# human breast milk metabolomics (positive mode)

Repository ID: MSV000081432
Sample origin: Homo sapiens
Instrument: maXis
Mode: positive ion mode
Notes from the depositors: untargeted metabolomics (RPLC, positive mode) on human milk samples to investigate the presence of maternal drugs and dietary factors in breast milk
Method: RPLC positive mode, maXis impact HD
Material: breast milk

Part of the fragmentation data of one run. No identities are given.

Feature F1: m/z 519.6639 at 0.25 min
126.055 15
138.055 100
144.066 14
158.997 14
168.066 30
170.996 11
177.008 13
186.078 22
201.009 11
204.088 25
219.017 20
261.029 32
279.039 70
321.049 17

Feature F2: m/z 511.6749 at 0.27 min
138.066 6
186.084 6
245.045 6
264.068 7
272.051 8
281.746 6
345.651 6
347.099 14
365.106 100
366.109 29
413.460 7
416.805 6
452.116 7
478.919 6

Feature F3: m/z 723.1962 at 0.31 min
381.079 100
382.082 14
383.079 10

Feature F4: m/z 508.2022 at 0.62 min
84.044 5
103.053 4
107.052 4
110.072 5
120.081 100
121.084 16
129.102 8
131.049 5
149.061 7
166.086 72
167.090 9
279.036 6
365.105 8
372.185 5

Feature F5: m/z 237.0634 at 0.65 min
98.975 90
110.977 59
111.019 48
120.084 54
128.986 79
129.071 44
140.987 54
157.065 64
179.028 59
194.099 68
196.110 100
212.107 52
216.109 46
216.988 45

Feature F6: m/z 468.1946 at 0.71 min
112.038 7
116.069 8
125.060 3
153.050 7
220.117 7
224.092 7
242.101 100
243.104 19
247.114 5
249.084 13
272.061 4
352.144 4
362.097 4
468.200 4

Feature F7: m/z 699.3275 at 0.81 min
118.090 3
129.103 14
145.049 5
163.059 14
222.124 4
223.107 3
240.134 36
258.145 12
321.188 3
325.111 7
357.213 100
358.216 19
359.219 3
365.108 4

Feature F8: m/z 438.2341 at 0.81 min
101.069 15
115.086 26
116.068 15
126.054 32
198.126 15
226.117 100
227.104 27
228.104 16
244.128 13
305.161 26
323.170 19
341.184 36
342.183 33
438.236 37

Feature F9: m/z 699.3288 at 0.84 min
127.037 11
129.102 37
145.050 27
163.062 39
164.062 11
240.137 26
241.136 9
258.145 10
310.961 10
325.114 24
339.199 9
357.214 100
358.217 35
365.103 12

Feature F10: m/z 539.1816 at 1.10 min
85.028 18
91.038 18
97.029 18
127.036 24
129.059 12
145.050 100
146.053 18
148.063 13
163.062 61
197.069 77
198.066 20
355.435 14
365.111 15
366.984 14

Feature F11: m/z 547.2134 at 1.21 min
118.068 9
146.060 12
147.065 4
159.092 7
188.071 100
189.075 19
205.097 35
206.106 5
270.038 4
279.216 4
284.043 4
358.948 4
365.104 4
413.232 5

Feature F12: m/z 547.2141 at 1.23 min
130.066 4
146.060 14
188.022 4
188.071 100
188.890 5
189.010 4
189.074 19
205.096 20
206.097 8
267.032 4
269.010 4
277.955 4
314.991 4
452.856 4

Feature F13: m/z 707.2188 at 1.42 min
104.874 7
115.039 7
126.053 7
138.056 7
168.062 7
365.107 100
366.111 27
369.005 7
426.212 7
472.437 8
542.989 7
584.987 7
622.051 13
645.006 7

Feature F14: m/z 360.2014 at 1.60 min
85.031 10
95.085 9
97.030 10
98.976 12
102.091 100
103.096 9
117.056 12
123.115 21
124.121 16
127.040 11
128.108 12
140.042 8
145.050 26
191.046 9

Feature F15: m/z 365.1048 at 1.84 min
97.028 11
114.092 9
137.010 8
146.952 9
151.084 10
167.082 11
170.035 10
186.143 10
186.963 9
203.053 8
212.933 9
315.919 9
347.100 11
365.106 100

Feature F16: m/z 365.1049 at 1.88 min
152.056 7
174.021 7
187.056 7
205.991 7
213.035 7
222.954 9
239.987 7
245.023 9
249.986 9
275.043 7
292.878 7
347.092 12
362.236 7
365.106 100

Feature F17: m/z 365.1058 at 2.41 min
87.033 10
130.999 8
138.992 7
171.063 10
203.185 9
204.072 11
206.048 9
215.987 7
216.019 8
259.965 8
262.932 11
264.139 9
266.947 8
365.106 100

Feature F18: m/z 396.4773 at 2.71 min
98.061 19
126.054 31
167.118 32
181.116 32
195.113 100
196.118 21
213.123 57
224.062 13
244.827 12
264.175 21
292.166 55
361.228 29
389.217 99
390.220 13

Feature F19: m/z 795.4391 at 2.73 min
126.055 24
195.111 14
213.124 42
310.178 59
311.177 27
365.112 13
407.230 100
408.233 47
438.229 13
504.282 36
505.286 28
601.333 93
602.339 41
795.437 46

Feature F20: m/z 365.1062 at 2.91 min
93.046 11
138.054 10
144.062 9
152.053 10
153.077 9
157.105 10
169.025 9
175.080 11
248.941 9
265.047 9
271.229 9
272.021 9
278.986 9
365.106 100

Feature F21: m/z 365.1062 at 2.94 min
116.071 10
130.084 12
156.998 11
164.074 10
191.940 12
211.147 11
215.928 12
225.031 12
237.055 13
246.126 13
253.880 11
266.149 11
312.083 14
365.106 100

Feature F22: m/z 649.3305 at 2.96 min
110.070 22
130.051 56
147.077 82
169.135 56
170.046 38
197.130 32
230.113 26
231.099 31
248.125 100
266.122 46
298.178 26
444.243 23
450.217 31
578.270 32

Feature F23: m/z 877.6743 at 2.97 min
101.072 28
147.076 27
169.134 42
226.119 99
244.129 100
325.188 51
341.188 29
345.176 88
422.233 40
436.258 53
507.332 36
535.323 99
536.324 27
555.308 37

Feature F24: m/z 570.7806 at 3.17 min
84.081 31
104.052 26
110.071 93
129.103 59
153.102 32
156.077 100
183.149 31
201.108 32
213.087 23
240.133 23
254.157 25
276.167 28
371.226 64
468.281 22

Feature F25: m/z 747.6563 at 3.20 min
110.071 98
141.065 62
169.062 42
169.097 30
173.127 39
186.087 52
197.106 30
201.123 41
212.105 31
249.085 33
296.157 50
395.224 40
512.303 100
513.307 40

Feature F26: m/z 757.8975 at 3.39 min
102.059 41
116.071 100
136.076 28
169.136 20
183.152 86
198.126 21
199.073 36
211.144 89
215.141 30
217.081 32
226.117 72
330.138 23
340.184 29
445.227 43

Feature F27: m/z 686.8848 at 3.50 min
119.082 75
178.050 23
183.150 100
195.079 58
197.129 24
205.120 23
211.147 24
230.113 69
282.183 37
365.203 47
379.165 27
413.737 36
415.255 32
448.228 41

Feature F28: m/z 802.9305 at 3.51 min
115.088 8
183.151 9
198.125 13
226.120 61
227.123 6
230.115 10
231.099 5
248.125 7
327.167 11
328.153 8
345.178 100
346.181 14
377.219 6
436.256 6

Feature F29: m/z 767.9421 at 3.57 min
86.096 21
183.150 51
211.145 100
226.119 51
324.228 17
354.178 37
383.206 29
400.231 19
453.247 29
606.330 24
606.833 22
660.345 43
661.351 21
767.945 26

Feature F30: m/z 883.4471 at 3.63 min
169.134 100
183.150 100
197.129 61
230.116 90
252.107 63
270.180 62
280.166 49
282.181 62
298.174 54
354.174 58
426.234 48
522.796 52
567.291 50
763.408 65

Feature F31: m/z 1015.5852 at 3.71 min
183.149 75
198.123 30
204.086 34
211.144 99
226.117 43
343.199 63
354.179 51
453.246 34
552.315 46
853.478 30
875.531 29
1012.577 42
1013.585 29
1015.584 100

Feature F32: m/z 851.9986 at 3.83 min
116.071 12
226.119 19
233.129 70
234.134 12
261.124 100
262.127 12
279.134 19
354.177 24
376.187 72
377.190 17
453.246 13
552.313 14
759.477 15
776.501 12

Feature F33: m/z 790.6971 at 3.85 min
169.133 25
183.149 31
197.129 24
198.125 28
199.108 19
200.104 30
211.144 22
215.139 19
226.119 100
226.155 21
227.105 29
268.167 33
354.177 20
410.240 26

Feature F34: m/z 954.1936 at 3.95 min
197.129 16
226.119 41
233.129 59
261.123 100
262.126 20
279.134 16
351.202 25
354.174 27
376.185 65
379.196 33
478.262 31
552.309 15
713.432 21
950.556 15

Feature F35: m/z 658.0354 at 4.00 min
115.087 26
143.118 20
198.123 34
208.107 21
226.118 100
227.102 67
244.165 57
340.186 41
351.201 44
379.198 47
478.265 27
495.289 20
600.266 22
608.372 39

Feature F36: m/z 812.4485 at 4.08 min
101.071 53
110.071 74
136.077 100
169.135 51
183.150 55
197.128 59
205.119 77
226.118 80
228.135 81
243.110 49
280.167 78
282.181 51
356.191 49
485.234 59

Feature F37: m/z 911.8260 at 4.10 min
143.119 23
169.135 17
197.128 14
198.126 12
226.119 40
252.135 10
351.203 68
352.206 19
379.198 100
380.199 22
450.270 24
478.266 81
479.269 20
591.348 19

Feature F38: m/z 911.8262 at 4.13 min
115.085 10
143.118 21
197.132 11
198.125 19
226.120 37
252.135 15
351.203 70
352.206 16
379.199 100
380.201 26
450.272 19
478.266 79
479.270 24
591.350 14

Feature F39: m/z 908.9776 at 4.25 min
157.097 20
185.092 29
217.133 22
226.119 19
226.154 37
268.129 100
286.138 99
339.239 20
371.227 29
381.211 47
399.221 41
507.220 27
573.321 48
574.325 22

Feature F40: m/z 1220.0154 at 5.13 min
169.098 12
226.120 46
227.104 23
282.182 14
340.163 25
358.197 100
359.200 20
410.240 30
453.247 11
480.317 15
583.307 73
584.310 22
779.424 16
938.491 11

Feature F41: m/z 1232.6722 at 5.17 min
183.149 39
198.124 22
211.144 31
226.119 70
227.104 26
268.166 23
340.161 47
358.198 100
410.239 30
453.242 28
583.306 54
584.315 26
636.305 21
938.482 24

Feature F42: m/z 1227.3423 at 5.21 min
211.145 44
226.120 88
268.165 26
282.181 36
340.161 39
358.197 88
359.202 23
410.239 31
422.238 24
453.243 37
480.314 23
566.327 27
583.309 100
661.368 22

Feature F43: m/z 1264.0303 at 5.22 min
101.071 38
183.150 54
211.143 56
226.120 100
227.102 41
227.121 34
268.166 41
358.200 53
367.236 32
410.238 33
422.240 34
436.252 37
583.308 48
714.352 34

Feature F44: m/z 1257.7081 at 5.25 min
183.151 43
198.126 26
211.145 49
226.118 100
245.130 39
268.166 31
323.169 32
339.237 27
358.199 48
359.200 29
367.233 29
410.239 38
566.332 27
583.311 48

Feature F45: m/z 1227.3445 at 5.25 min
183.149 42
198.125 49
226.119 100
245.134 28
268.165 32
337.151 28
340.164 30
358.198 27
367.234 33
448.239 30
473.241 28
660.371 39
661.367 27
824.442 28

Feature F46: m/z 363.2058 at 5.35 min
91.039 4
148.036 4
150.174 4
177.092 4
183.069 27
184.068 9
201.080 30
202.084 5
219.091 39
235.033 4
237.102 100
238.105 17
252.994 4
255.113 6

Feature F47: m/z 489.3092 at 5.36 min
114.988 7
183.069 35
201.081 53
219.091 66
220.100 6
237.101 100
238.106 6
255.114 8
334.901 8
345.195 13
362.001 7
363.202 29
364.215 10
381.214 8

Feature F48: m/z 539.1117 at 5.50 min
104.107 8
184.075 14
394.089 8
407.103 6
437.074 6
446.197 7
450.085 6
454.090 8
480.095 13
481.102 9
482.090 9
483.096 6
519.332 6
539.109 100

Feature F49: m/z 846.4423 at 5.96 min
111.043 5
119.086 100
120.090 8
129.056 11
135.081 46
147.065 10
151.074 6
281.138 29
282.141 5
295.116 7
415.211 56
416.212 15
417.217 8
437.194 70

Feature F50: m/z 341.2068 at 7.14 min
105.034 17
116.975 9
149.000 10
149.027 12
156.978 10
174.987 12
176.981 18
257.140 18
275.152 24
293.162 29
294.168 9
301.149 16
339.193 9
341.206 100

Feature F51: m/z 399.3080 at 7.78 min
109.099 11
125.082 12
145.004 10
150.055 10
174.082 10
182.799 10
211.074 12
228.945 11
240.912 10
275.231 10
311.299 11
325.213 10
341.172 13
399.308 100

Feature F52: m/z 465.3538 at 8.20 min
100.081 5
133.090 4
172.098 5
200.133 6
206.945 4
217.086 5
222.900 4
224.900 5
247.140 5
334.755 5
353.227 7
354.230 12
439.279 5
465.354 100

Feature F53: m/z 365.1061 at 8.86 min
49.942 10
90.981 12
107.086 10
145.119 9
149.024 16
160.993 10
167.036 9
172.034 13
174.993 9
182.898 9
184.890 9
185.047 10
227.033 11
365.104 100

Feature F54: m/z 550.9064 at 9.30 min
125.065 30
133.086 36
138.097 31
140.959 36
159.097 30
172.098 100
184.891 88
254.099 31
270.273 30
341.184 33
365.105 49
487.326 38
504.361 31
548.337 38

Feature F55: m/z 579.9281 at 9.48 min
115.115 25
117.092 17
127.097 20
135.117 22
158.077 17
172.882 17
173.157 100
184.887 27
365.115 26
372.254 18
445.310 22
537.353 18
544.162 23
561.396 19

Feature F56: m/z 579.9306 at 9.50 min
90.095 73
153.091 48
173.158 100
184.897 54
188.101 48
190.099 50
240.964 54
281.102 55
297.132 88
298.961 53
311.219 74
321.206 48
559.431 55
561.191 54

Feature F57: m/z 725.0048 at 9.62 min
87.046 73
117.094 28
157.133 19
175.139 24
200.127 31
203.130 100
226.960 21
233.175 23
259.131 26
285.826 17
341.200 24
418.262 17
424.261 17
704.983 26

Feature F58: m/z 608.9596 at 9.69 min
115.115 28
135.038 31
135.119 31
158.968 30
163.006 29
173.161 100
231.203 34
365.117 33
371.252 43
387.280 32
478.931 32
503.370 31
534.352 37
564.386 37

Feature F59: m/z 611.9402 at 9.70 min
107.970 4
116.117 4
117.095 5
162.909 4
173.155 8
184.894 8
233.163 4
301.148 5
313.237 4
341.787 4
580.131 5
588.396 4
610.132 5
611.938 100

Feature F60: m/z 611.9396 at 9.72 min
87.047 6
117.093 6
173.156 26
177.128 6
185.135 6
231.204 7
352.825 6
399.137 10
429.283 7
445.316 7
447.320 8
595.989 6
610.423 7
611.939 100

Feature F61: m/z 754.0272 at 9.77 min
87.046 100
117.093 73
175.139 41
203.134 67
244.186 48
261.177 70
359.213 66
365.110 77
417.255 41
475.293 46
705.449 41
708.457 42
733.502 99
733.994 50

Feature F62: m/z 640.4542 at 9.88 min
115.112 19
117.093 17
123.045 10
126.029 10
132.998 11
163.000 10
173.157 14
177.119 10
217.091 10
242.851 9
257.272 10
365.111 17
488.331 11
640.463 100

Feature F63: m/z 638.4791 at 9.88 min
80.951 50
107.966 48
115.111 74
157.125 82
173.155 100
175.138 48
177.119 54
215.022 52
255.162 77
264.270 93
283.272 83
365.103 62
429.283 52
617.434 52

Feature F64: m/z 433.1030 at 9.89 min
90.976 13
143.017 13
170.162 11
184.895 45
184.988 11
226.957 16
248.168 13
267.056 24
364.904 12
365.113 100
365.172 15
366.117 18
387.346 13
390.242 12

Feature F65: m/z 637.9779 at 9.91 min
115.076 25
115.114 40
116.114 24
117.093 42
173.157 100
175.138 66
216.931 25
226.950 27
231.200 38
264.271 33
311.230 30
427.315 29
487.339 25
536.202 27

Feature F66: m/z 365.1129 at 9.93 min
89.064 11
100.116 9
124.088 10
158.966 19
162.898 9
162.997 9
184.893 13
203.061 14
213.018 15
305.083 10
305.159 10
347.097 9
363.259 9
365.112 100

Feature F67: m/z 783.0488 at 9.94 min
87.047 100
107.967 32
145.088 35
200.132 40
203.133 70
204.137 44
229.145 52
233.182 29
319.215 39
341.199 33
382.798 30
417.250 44
533.350 34
762.527 35

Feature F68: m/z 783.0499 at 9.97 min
87.047 100
115.077 50
117.096 72
157.140 43
203.131 90
226.951 39
229.154 41
244.727 44
261.173 62
341.196 51
359.213 50
533.331 44
573.366 44
763.533 51

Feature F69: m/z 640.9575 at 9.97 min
80.949 17
87.048 11
107.967 23
115.114 20
158.970 10
171.983 10
173.160 27
184.892 14
193.965 12
243.947 10
284.835 14
372.247 11
429.115 11
640.959 100

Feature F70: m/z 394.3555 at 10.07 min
90.980 1
134.100 20
135.102 3
149.029 1
158.967 1
172.102 1
226.956 1
251.175 1
282.232 1
322.260 5
323.264 5
324.265 2
325.269 1
394.355 100

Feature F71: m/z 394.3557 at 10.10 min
90.981 4
91.043 4
133.088 7
133.956 4
134.099 18
149.027 4
158.082 7
172.100 6
181.057 5
226.961 6
322.261 11
323.269 12
351.143 4
394.355 100

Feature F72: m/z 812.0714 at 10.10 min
87.047 74
115.081 74
117.095 70
145.091 53
175.136 44
181.914 43
197.125 47
200.129 45
203.129 80
229.147 79
261.176 52
476.310 55
649.424 100
792.035 47

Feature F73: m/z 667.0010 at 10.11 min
107.973 24
115.111 35
116.116 31
158.966 20
173.158 100
175.135 34
224.925 21
233.182 23
257.043 21
429.298 22
447.320 22
485.363 23
526.690 22
596.294 21

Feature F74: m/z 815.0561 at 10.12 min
87.049 54
145.091 21
203.132 65
215.154 15
226.960 17
341.198 17
365.121 18
475.303 21
533.343 15
650.413 16
766.504 17
791.537 23
813.070 17
815.053 100

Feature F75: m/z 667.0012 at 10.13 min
107.970 19
115.117 37
116.119 21
120.993 20
145.127 18
173.159 100
200.957 25
231.198 34
311.230 19
313.203 19
365.110 19
387.283 28
429.297 28
601.456 26

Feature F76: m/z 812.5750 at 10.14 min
81.073 27
87.047 88
99.081 32
117.095 49
145.088 55
200.129 57
203.133 100
233.181 39
261.177 48
359.224 34
417.257 33
533.341 29
649.416 34
791.550 48

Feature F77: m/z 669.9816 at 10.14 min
82.947 5
115.082 5
158.969 9
173.159 18
216.926 5
231.204 12
298.002 5
322.864 5
365.117 7
613.100 5
667.410 8
667.806 6
668.420 8
669.980 100

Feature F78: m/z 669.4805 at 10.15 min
87.047 6
115.115 6
158.968 4
173.159 9
226.958 4
361.296 4
365.116 7
370.268 4
429.296 4
447.303 5
485.355 5
601.437 4
667.416 7
669.481 100

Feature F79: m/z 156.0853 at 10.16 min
47.015 13
77.042 8
80.052 12
105.057 10
126.114 6
128.065 26
129.077 10
154.071 7
156.085 100

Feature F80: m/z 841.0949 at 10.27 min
87.030 29
87.047 56
117.095 63
175.138 30
200.127 100
203.131 86
226.958 50
261.175 54
319.220 30
341.213 30
417.251 31
533.354 40
757.005 44
821.075 36

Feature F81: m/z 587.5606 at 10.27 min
120.992 6
151.012 5
164.066 5
175.139 5
216.927 5
226.953 12
259.132 7
315.196 6
365.109 6
366.114 6
371.255 5
495.339 5
585.518 8
587.561 100

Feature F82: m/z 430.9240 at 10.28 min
90.980 25
122.102 13
142.066 12
158.966 32
163.008 13
195.183 11
226.957 18
291.244 12
299.876 12
347.117 13
365.115 100
365.170 12
429.277 20
429.355 13

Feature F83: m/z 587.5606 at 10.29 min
115.082 5
123.048 5
148.986 7
206.987 4
207.093 5
208.971 5
209.141 4
221.058 5
225.045 4
242.946 5
374.252 5
475.352 4
584.869 4
587.562 100

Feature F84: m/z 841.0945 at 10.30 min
87.046 100
88.055 30
99.083 38
115.077 35
117.093 33
200.125 42
203.135 76
204.140 30
233.177 32
261.174 40
417.248 41
445.284 29
473.283 41
649.423 35

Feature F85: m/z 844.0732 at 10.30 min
87.047 33
186.126 10
200.125 17
203.130 21
226.961 13
261.175 14
287.692 10
341.199 10
417.259 13
476.301 11
534.337 10
591.381 11
649.438 14
844.076 100

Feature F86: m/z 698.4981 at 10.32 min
90.986 8
115.114 10
117.093 8
158.969 11
173.155 14
200.124 8
226.958 14
231.203 8
268.970 10
294.971 8
365.112 12
369.272 8
646.457 8
698.503 100

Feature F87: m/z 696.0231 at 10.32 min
115.116 37
133.987 38
173.161 100
175.137 57
185.135 37
206.142 36
226.960 54
231.198 53
274.934 45
354.980 40
365.116 45
369.265 36
405.874 53
660.497 38

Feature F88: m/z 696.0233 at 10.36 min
87.048 50
90.982 30
115.113 100
158.969 34
173.159 99
185.137 55
226.957 72
231.199 50
287.181 28
353.222 29
445.315 33
628.849 29
675.453 30
694.404 30

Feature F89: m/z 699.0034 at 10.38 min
89.063 5
130.065 5
158.968 13
173.160 11
226.956 24
231.204 7
255.161 6
365.112 9
371.255 8
427.303 5
445.327 5
503.376 8
697.479 7
699.005 100

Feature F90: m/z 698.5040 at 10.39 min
90.979 5
158.969 8
173.160 9
190.017 4
226.956 5
227.957 6
292.124 4
311.235 4
365.113 9
503.330 4
559.397 4
622.480 4
662.318 4
698.503 100

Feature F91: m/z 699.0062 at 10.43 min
88.049 14
115.114 15
173.164 24
197.088 13
205.045 19
205.130 14
216.928 19
217.086 13
226.957 45
311.997 13
365.118 28
417.259 14
675.457 14
699.002 100
